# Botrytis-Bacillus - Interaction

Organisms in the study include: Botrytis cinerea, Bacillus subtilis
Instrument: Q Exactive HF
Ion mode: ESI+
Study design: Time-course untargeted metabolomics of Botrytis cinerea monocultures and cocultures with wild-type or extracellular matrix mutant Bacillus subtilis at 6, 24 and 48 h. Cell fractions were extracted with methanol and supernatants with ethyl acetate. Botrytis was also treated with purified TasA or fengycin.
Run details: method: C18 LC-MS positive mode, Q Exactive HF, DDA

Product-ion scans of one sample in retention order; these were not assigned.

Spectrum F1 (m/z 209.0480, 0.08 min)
strong (>30%): 203.938 209.047
medium (5-30%): 143.964 185.927

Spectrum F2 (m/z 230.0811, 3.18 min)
strong (>30%): 156.081 184.076 212.070
medium (5-30%): 129.070
weak (<5%): 230.081

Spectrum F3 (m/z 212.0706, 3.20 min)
strong (>30%): 156.081 184.076
medium (5-30%): 129.070 212.071

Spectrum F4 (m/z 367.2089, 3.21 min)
strong (>30%): 367.210
medium (5-30%): 223.844 59.050 86.097 205.086
weak (<5%): 279.153 66.075 122.935 51.904

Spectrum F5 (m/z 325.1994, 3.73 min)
strong (>30%): 325.198
medium (5-30%): 81.070 95.049 307.189 125.096 57.034 166.122 67.055 121.065 119.086 95.085 107.086 91.054 289.180 109.065 135.081 265.097 93.070 81.034 97.065 69.070 55.055 83.086
weak (<5%): 263.164 105.062 81.978

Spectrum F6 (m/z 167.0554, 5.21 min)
strong (>30%): 95.049 167.055 121.028
medium (5-30%): 79.055

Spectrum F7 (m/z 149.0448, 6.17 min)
strong (>30%): 91.058 121.028 73.047 149.044
medium (5-30%): 93.037 51.967 65.039

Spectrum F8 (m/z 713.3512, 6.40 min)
strong (>30%): 713.350
medium (5-30%): 303.330
weak (<5%): 628.819 60.962 54.990

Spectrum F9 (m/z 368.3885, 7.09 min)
strong (>30%): 368.385
medium (5-30%): 130.160 312.325 246.895
